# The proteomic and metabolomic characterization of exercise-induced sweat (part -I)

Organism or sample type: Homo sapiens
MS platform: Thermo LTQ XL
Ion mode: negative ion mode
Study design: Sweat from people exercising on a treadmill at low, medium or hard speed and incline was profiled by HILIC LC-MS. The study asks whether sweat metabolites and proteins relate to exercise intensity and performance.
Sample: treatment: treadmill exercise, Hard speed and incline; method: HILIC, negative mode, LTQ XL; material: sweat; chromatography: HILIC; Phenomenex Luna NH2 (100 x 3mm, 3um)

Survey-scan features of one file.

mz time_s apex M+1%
128.960 1127 3.7e4 -
257.070 1130 4.2e4 -
257.069 1135 3.4e4 -
100.961 1139 3.9e4 -
128.960 1150 4.3e4 -
257.071 1150 3.2e4 -
100.961 1152 4.0e4 -
257.071 1154 2.7e4 -
257.070 1158 2.7e4 -
257.069 1164 3.4e4 -
193.054 1164 2.7e4 -
186.800 1168 3.6e4 -
186.823 1170 2.5e4 -
257.070 1171 2.7e4 -
128.960 1173 3.9e4 -
257.070 1176 2.9e4 -
186.787 1176 3.0e4 -
186.810 1180 3.2e4 -
186.786 1182 2.1e4 -
186.803 1189 3.1e4 -
128.960 1191 3.7e4 -
257.070 1192 3.9e4 -
257.071 1196 3.3e4 -
257.070 1202 4.0e4 -
100.961 1203 4.0e4 -
186.831 1206 1.9e4 -
128.960 1207 4.0e4 -
186.808 1208 3.0e4 -
186.795 1209 2.6e4 -
257.070 1211 3.6e4 -
186.809 1212 3.2e4 -
257.070 1216 3.2e4 -
128.960 1217 4.0e4 -
186.797 1222 2.8e4 -
129.056 1226 2.3e4 -
186.815 1230 2.7e4 -
186.806 1231 2.6e4 -
186.828 1232 1.8e4 -
128.960 1232 3.6e4 -
100.961 1233 4.4e4 -
257.070 1236 4.0e4 -
128.960 1237 3.1e4 -
128.960 1240 4.0e4 -
128.960 1245 3.7e4 -
257.069 1246 3.3e4 -
186.796 1253 2.4e4 -
257.070 1258 3.0e4 -
257.070 1259 3.6e4 -
128.960 1260 3.1e4 -
186.808 1269 2.8e4 -
257.070 1269 2.7e4 -
186.792 1269 2.5e4 -
186.800 1271 3.6e4 -
257.071 1272 3.3e4 -
128.960 1277 3.6e4 -
129.056 1278 2.0e4 -
